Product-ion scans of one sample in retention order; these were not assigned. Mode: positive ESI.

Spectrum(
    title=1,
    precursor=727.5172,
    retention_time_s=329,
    peak_list=[
    (133.0869,100),
    (177.1133,58),
    (124.0815,53),
    (168.1077,39),
    (102.0687,34),
    (146.0951,31),
    (221.1402,27),
    (89.0603,27),
    (80.0546,22),
    (155.0998,22),
    (210.1177,20),
    (166.0900,17),
    (199.1287,17),
    (87.0446,16)
]
)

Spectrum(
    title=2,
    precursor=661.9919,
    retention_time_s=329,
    peak_list=[
    (133.0873,100),
    (177.1138,56),
    (124.0812,50),
    (89.0602,43),
    (146.0940,38),
    (102.0683,31),
    (155.0996,26),
    (144.0775,23),
    (73.0286,23),
    (168.1067,20),
    (221.1373,16),
    (80.0547,14),
    (87.0443,12),
    (117.0912,12)
]
)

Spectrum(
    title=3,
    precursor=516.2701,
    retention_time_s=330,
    peak_list=[
    (465.2534,100),
    (466.2573,45),
    (447.2410,44),
    (429.2322,42),
    (448.2474,20),
    (445.2256,8),
    (449.2512,8),
    (467.2485,7),
    (430.2440,5),
    (413.4084,5),
    (180.1064,5),
    (513.3061,4),
    (432.2604,4),
    (489.2675,4)
]
)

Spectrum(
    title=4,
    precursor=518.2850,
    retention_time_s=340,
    peak_list=[
    (465.2531,100),
    (447.2407,77),
    (429.2323,50),
    (466.2574,24),
    (448.2433,23),
    (430.2416,16),
    (431.2434,12),
    (411.2201,11),
    (467.2537,7),
    (449.2548,6),
    (413.2681,5),
    (495.2679,5),
    (469.2506,4),
    (413.2269,4)
]
)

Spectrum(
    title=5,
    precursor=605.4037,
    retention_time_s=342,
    peak_list=[
    (410.2582,100),
    (605.3986,91),
    (410.7562,47),
    (401.2556,45),
    (373.2725,39),
    (355.2631,33),
    (401.7516,24),
    (391.2828,15),
    (411.2644,12),
    (402.2545,11),
    (337.2535,11),
    (309.2579,10),
    (374.2696,9),
    (310.2648,9)
]
)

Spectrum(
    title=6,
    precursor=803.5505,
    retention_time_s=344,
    peak_list=[
    (411.2505,100),
    (412.2559,35),
    (413.2661,33),
    (414.2705,8),
    (429.2604,2),
    (431.2771,2)
]
)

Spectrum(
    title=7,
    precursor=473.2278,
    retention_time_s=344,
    peak_list=[
    (445.2260,100),
    (427.2162,64),
    (446.2311,28),
    (428.2204,25),
    (463.2359,16),
    (464.2432,12),
    (447.2306,11),
    (433.2335,9),
    (411.2511,8),
    (412.2580,5),
    (437.2311,5),
    (435.2462,5),
    (471.3186,4),
    (409.2027,4)
]
)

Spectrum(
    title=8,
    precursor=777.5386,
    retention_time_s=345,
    peak_list=[
    (371.2585,100),
    (389.2679,24),
    (372.2606,21),
    (325.2533,14),
    (353.2474,8),
    (390.2730,6),
    (373.2674,6),
    (326.2581,3),
    (335.2353,2),
    (354.2557,1),
    (307.2404,1),
    (391.2820,1)
]
)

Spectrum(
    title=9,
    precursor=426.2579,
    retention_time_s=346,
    peak_list=[
    (426.2523,100),
    (408.2412,55),
    (417.2495,35),
    (325.2544,30),
    (285.2397,30),
    (371.2590,30),
    (408.7421,27),
    (307.2457,22),
    (409.2022,14),
    (354.2455,13),
    (335.2308,10),
    (213.1650,9),
    (353.2393,9),
    (372.2613,8)
]
)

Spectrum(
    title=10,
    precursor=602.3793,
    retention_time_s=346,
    peak_list=[
    (426.2515,100),
    (426.7545,47),
    (408.2411,42),
    (371.2586,16),
    (427.2598,16),
    (417.2507,16),
    (408.7480,15),
    (417.7437,11),
    (575.1778,9),
    (418.2551,8),
    (602.3727,8),
    (325.2507,8),
    (389.2654,7),
    (409.2478,7)
]
)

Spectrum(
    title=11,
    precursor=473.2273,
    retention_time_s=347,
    peak_list=[
    (445.2266,100),
    (427.2177,70),
    (446.2303,29),
    (471.3095,13),
    (463.2347,11),
    (428.2168,9),
    (411.2504,9),
    (447.2325,9),
    (436.2188,7),
    (433.2267,6),
    (161.1324,5),
    (429.2292,5),
    (383.0148,4),
    (105.0705,4)
]
)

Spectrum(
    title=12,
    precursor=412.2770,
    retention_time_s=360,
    peak_list=[
    (357.2788,100),
    (358.2852,23),
    (395.2262,10),
    (339.2704,8),
    (247.1687,8),
    (195.1366,7),
    (175.1501,6),
    (163.1487,6),
    (135.1175,6),
    (189.1627,5),
    (193.1214,4),
    (147.1181,4),
    (161.1287,4),
    (275.1971,4)
]
)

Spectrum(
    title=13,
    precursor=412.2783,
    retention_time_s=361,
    peak_list=[
    (357.2783,100),
    (355.2654,32),
    (358.2830,20),
    (337.2549,16),
    (356.2720,11),
    (373.2760,11),
    (247.1724,10),
    (221.1513,9),
    (359.2853,7),
    (225.1661,6),
    (321.2531,6),
    (215.1794,6),
    (121.1001,5),
    (275.2055,5)
]
)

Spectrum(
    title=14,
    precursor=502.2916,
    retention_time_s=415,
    peak_list=[
    (433.2621,100),
    (451.2727,77),
    (415.2526,62),
    (452.2751,48),
    (397.2404,40),
    (434.2712,39),
    (416.2564,24),
    (398.2476,17),
    (453.2838,9),
    (435.2679,7),
    (171.0856,5),
    (330.1940,5),
    (409.8322,5),
    (469.2773,5)
]
)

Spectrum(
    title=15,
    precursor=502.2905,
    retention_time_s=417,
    peak_list=[
    (451.2728,100),
    (433.2627,76),
    (415.2534,59),
    (452.2777,34),
    (397.2445,32),
    (434.2669,24),
    (416.2568,12),
    (398.2464,9),
    (453.2797,4),
    (417.2571,4),
    (435.2664,2),
    (455.2660,2),
    (437.2563,2),
    (500.3830,2)
]
)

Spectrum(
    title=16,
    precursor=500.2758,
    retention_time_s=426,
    peak_list=[
    (449.2580,100),
    (431.2505,38),
    (413.2355,36),
    (450.2584,22),
    (414.2426,10),
    (432.2511,10),
    (275.0723,4),
    (204.9149,4),
    (288.0674,4)
]
)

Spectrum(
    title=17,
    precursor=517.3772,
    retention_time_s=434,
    peak_list=[
    (517.3724,100),
    (365.2364,6),
    (213.0311,5),
    (362.2432,5)
]
)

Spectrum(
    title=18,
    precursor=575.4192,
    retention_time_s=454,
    peak_list=[
    (575.4117,100),
    (304.9141,4),
    (80.9505,4),
    (229.1967,3),
    (313.0863,3),
    (171.1077,3)
]
)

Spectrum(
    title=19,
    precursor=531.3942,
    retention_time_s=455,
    peak_list=[
    (531.3864,100),
    (386.0013,6)
]
)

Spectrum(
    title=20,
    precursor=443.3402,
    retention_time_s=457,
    peak_list=[
    (443.3344,100),
    (123.0431,4)
]
)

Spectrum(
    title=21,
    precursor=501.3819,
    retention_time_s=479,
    peak_list=[
    (501.3770,100),
    (107.9672,4)
]
)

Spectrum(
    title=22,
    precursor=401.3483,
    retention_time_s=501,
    peak_list=[
    (137.0591,100),
    (163.0774,17),
    (177.0887,13),
    (151.0786,9),
    (164.0796,7),
    (192.1106,7),
    (115.9633,6),
    (191.1094,6)
]
)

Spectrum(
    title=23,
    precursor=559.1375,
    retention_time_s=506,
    peak_list=[
    (559.1321,100),
    (357.0714,4),
    (216.9250,3),
    (299.0596,3)
]
)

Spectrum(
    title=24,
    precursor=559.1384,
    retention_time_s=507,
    peak_list=[
    (559.1310,100),
    (224.0643,2),
    (285.0121,2),
    (300.0643,2),
    (223.0662,2),
    (355.0740,2),
    (356.0643,2),
    (358.0647,2),
    (544.2352,2)
]
)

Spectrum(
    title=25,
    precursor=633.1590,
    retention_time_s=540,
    peak_list=[
    (357.0730,100),
    (431.1044,87),
    (162.9138,81)
]
)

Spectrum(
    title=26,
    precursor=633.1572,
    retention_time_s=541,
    peak_list=[
    (633.1497,100),
    (356.0746,4),
    (361.0286,3),
    (357.0705,3),
    (299.0609,3),
    (223.0632,2),
    (358.0683,2),
    (286.0128,2),
    (149.0465,1),
    (285.0133,1),
    (300.0648,1),
    (355.0703,1),
    (91.0556,1),
    (225.0638,1)
]
)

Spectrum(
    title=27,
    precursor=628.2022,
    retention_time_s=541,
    peak_list=[
    (355.0704,100),
    (223.0648,63),
    (299.0616,44),
    (225.0459,38),
    (356.0707,32),
    (285.0123,24),
    (357.0679,23),
    (297.0861,22),
    (371.1017,22),
    (359.0310,21),
    (267.0016,19),
    (73.0492,19),
    (300.0633,14),
    (281.0525,14)
]
)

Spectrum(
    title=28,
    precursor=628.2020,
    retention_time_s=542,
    peak_list=[
    (355.0714,100),
    (356.0702,48),
    (223.0634,37),
    (299.0632,35),
    (371.0982,18),
    (285.0095,17),
    (224.0694,15),
    (357.0660,15),
    (281.0533,11),
    (286.0078,11),
    (359.0233,10),
    (267.0031,10),
    (429.0919,9),
    (372.0989,9)
]
)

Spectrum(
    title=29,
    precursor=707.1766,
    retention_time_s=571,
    peak_list=[
    (707.1680,100),
    (357.0640,3),
    (356.0731,3),
    (355.0676,3),
    (299.0638,2),
    (223.0610,2),
    (361.0281,2),
    (358.0673,1),
    (371.1001,1),
    (300.0672,1),
    (373.1021,1),
    (525.9688,1),
    (341.0205,1),
    (359.0351,1)
]
)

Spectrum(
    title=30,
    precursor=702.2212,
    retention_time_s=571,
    peak_list=[
    (355.0713,100),
    (299.0622,64),
    (359.0280,55),
    (356.0763,54),
    (223.0656,50),
    (357.0662,41),
    (341.0171,30),
    (371.0972,26),
    (429.0922,23),
    (360.0303,21),
    (285.0111,16),
    (300.0626,14),
    (372.1044,13),
    (445.1163,13)
]
)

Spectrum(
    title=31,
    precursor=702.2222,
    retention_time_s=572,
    peak_list=[
    (355.0716,100),
    (356.0712,49),
    (223.0660,33),
    (299.0629,31),
    (359.0277,27),
    (357.0663,27),
    (371.1037,25),
    (285.0090,23),
    (429.0879,21),
    (372.1046,17),
    (300.0645,17),
    (149.0474,16),
    (341.0180,16),
    (430.0930,15)
]
)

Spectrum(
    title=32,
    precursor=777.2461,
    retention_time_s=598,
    peak_list=[
    (355.0702,100),
    (371.1008,57),
    (429.0883,48),
    (359.0321,40),
    (223.0656,39),
    (356.0712,33),
    (299.0648,29),
    (357.0641,20),
    (285.0168,19),
    (431.0947,19),
    (360.0342,18),
    (341.0179,17),
    (297.0858,15),
    (225.0672,13)
]
)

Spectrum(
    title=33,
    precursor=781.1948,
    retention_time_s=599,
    peak_list=[
    (781.1886,100),
    (355.0720,12),
    (356.0758,8),
    (357.0702,6),
    (371.1000,3),
    (373.0974,3),
    (359.0319,3),
    (223.0663,3),
    (301.0590,2),
    (431.0836,2),
    (225.0633,2),
    (360.0286,2),
    (446.1201,2),
    (299.0636,2)
]
)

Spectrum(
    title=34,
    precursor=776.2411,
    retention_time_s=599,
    peak_list=[
    (355.0699,100),
    (359.0286,46),
    (299.0639,45),
    (371.1041,42),
    (429.0902,35),
    (223.0638,33),
    (357.0677,32),
    (372.1018,25),
    (297.0847,24),
    (445.1253,23),
    (356.0724,18),
    (285.0103,18),
    (281.0533,18),
    (446.1263,18)
]
)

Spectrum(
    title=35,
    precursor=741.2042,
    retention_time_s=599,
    peak_list=[
    (299.0630,100),
    (359.0313,30),
    (149.0456,28),
    (341.0167,25),
    (415.0368,20),
    (147.0657,19),
    (239.0964,17),
    (360.0280,16),
    (416.0377,16),
    (355.0737,16),
    (281.0518,15),
    (221.0859,15),
    (167.0561,15),
    (361.0271,15)
]
)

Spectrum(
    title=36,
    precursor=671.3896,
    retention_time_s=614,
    peak_list=[
    (671.3830,100),
    (284.8159,6),
    (101.0609,6),
    (123.0420,5),
    (367.1760,5),
    (181.0536,4),
    (301.1047,4)
]
)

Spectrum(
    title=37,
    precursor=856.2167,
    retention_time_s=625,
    peak_list=[
    (856.2057,100),
    (355.0724,35),
    (357.0688,31),
    (373.0981,22),
    (371.1035,21),
    (372.1035,21),
    (356.0740,19),
    (374.0992,13),
    (223.0643,13),
    (431.0887,12),
    (358.0688,12),
    (359.0266,11),
    (299.0631,10),
    (447.1202,10)
]
)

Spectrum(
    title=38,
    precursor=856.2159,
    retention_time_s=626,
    peak_list=[
    (856.2059,100),
    (355.0704,39),
    (373.0992,34),
    (357.0687,34),
    (371.1023,31),
    (356.0716,31),
    (372.1023,18),
    (223.0630,13),
    (300.0612,13),
    (358.0715,13),
    (431.0924,13),
    (297.0835,12),
    (447.1161,10),
    (281.0525,9)
]
)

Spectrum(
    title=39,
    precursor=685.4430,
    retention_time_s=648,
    peak_list=[
    (685.4352,100),
    (237.1124,10),
    (90.9757,8),
    (197.1163,7),
    (249.1097,6),
    (295.1506,6),
    (379.7473,6),
    (643.5565,6),
    (298.9558,6)
]
)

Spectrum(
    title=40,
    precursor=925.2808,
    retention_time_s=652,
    peak_list=[
    (371.1034,100),
    (355.0715,96),
    (429.0886,54),
    (372.1013,46),
    (356.0728,29),
    (299.0643,26),
    (357.0687,24),
    (430.0860,23),
    (446.1202,22),
    (445.1204,19),
    (297.0848,19),
    (223.0667,17),
    (359.0313,16),
    (281.0527,15)
]
)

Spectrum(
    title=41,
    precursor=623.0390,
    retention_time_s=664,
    peak_list=[
    (623.0336,100),
    (540.0059,100),
    (477.9910,29),
    (558.0225,21),
    (475.9910,20),
    (351.9656,20),
    (125.9918,14),
    (331.9549,14),
    (311.9470,10),
    (393.9694,10),
    (158.9633,10),
    (268.9958,9),
    (181.0829,8),
    (193.0837,8)
]
)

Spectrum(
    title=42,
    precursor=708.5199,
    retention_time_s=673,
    peak_list=[
    (607.3895,100),
    (663.4539,85),
    (551.3318,76),
    (495.2675,61),
    (664.4576,42),
    (608.3952,31),
    (496.2733,26),
    (552.3326,26),
    (609.3938,18),
    (158.9652,9),
    (200.9521,9),
    (665.4706,7),
    (289.0107,6),
    (237.1097,6)
]
)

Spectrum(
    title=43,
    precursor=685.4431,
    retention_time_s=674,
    peak_list=[
    (685.4365,100)
]
)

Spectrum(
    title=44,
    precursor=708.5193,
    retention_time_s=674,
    peak_list=[
    (551.3302,100),
    (607.3921,99),
    (663.4550,78),
    (495.2671,48),
    (664.4548,45),
    (608.3967,42),
    (552.3337,30),
    (665.4643,14),
    (496.2737,13),
    (609.3848,10),
    (226.9535,7),
    (439.2019,7),
    (553.3544,6),
    (351.1783,5)
]
)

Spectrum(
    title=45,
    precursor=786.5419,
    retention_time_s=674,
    peak_list=[
    (124.0878,100),
    (663.4550,34),
    (607.3925,30),
    (122.0973,28),
    (551.3284,19),
    (608.4012,17),
    (664.4576,15),
    (552.3338,10),
    (495.2738,8),
    (125.0906,7),
    (553.3309,5),
    (271.1167,4),
    (132.9870,3),
    (124.1146,3)
]
)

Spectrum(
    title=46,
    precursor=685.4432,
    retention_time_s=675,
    peak_list=[
    (685.4364,100)
]
)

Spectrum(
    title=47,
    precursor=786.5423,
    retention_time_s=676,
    peak_list=[
    (124.0878,100),
    (607.3907,34),
    (122.0971,30),
    (663.4515,30),
    (551.3309,30),
    (664.4615,18),
    (495.2648,15),
    (608.3948,13),
    (123.1015,7),
    (552.3381,7),
    (125.0889,5),
    (496.2703,4),
    (226.9570,4),
    (553.3369,4)
]
)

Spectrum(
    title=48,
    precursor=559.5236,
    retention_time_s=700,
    peak_list=[
    (559.5184,100),
    (158.9673,10),
    (557.3499,9),
    (90.9785,8),
    (216.9242,7),
    (217.0876,6),
    (235.1367,6),
    (226.9525,6),
    (132.9896,6),
    (287.0846,6),
    (295.1476,5),
    (194.1233,5),
    (519.2542,5)
]
)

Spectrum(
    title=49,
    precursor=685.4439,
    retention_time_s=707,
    peak_list=[
    (685.4364,100),
    (237.1161,5),
    (226.9524,3),
    (683.5455,3),
    (259.1261,3),
    (323.1442,3),
    (325.1472,2)
]
)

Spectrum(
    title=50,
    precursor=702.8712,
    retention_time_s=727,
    peak_list=[
    (226.9528,100),
    (362.9286,26),
    (158.9653,17),
    (430.9152,16),
    (294.9402,6),
    (227.9563,5),
    (90.9774,3),
    (216.9245,3),
    (291.9207,2),
    (200.9561,2),
    (359.8947,2),
    (252.8797,2)
]
)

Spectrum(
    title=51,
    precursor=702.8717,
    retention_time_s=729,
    peak_list=[
    (226.9523,100),
    (362.9268,23),
    (158.9641,15),
    (430.9130,10),
    (294.9398,8),
    (90.9773,5),
    (227.9566,2),
    (363.9284,1),
    (566.8877,1),
    (431.9177,1),
    (498.8987,1)
]
)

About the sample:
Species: Homo sapiens
Instrument: maXis
Preparation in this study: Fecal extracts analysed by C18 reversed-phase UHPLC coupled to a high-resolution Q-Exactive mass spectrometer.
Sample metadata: clinical group: Crohn's disease; material: feces
Study: IBD Severity Part 2 Human Samples
Repository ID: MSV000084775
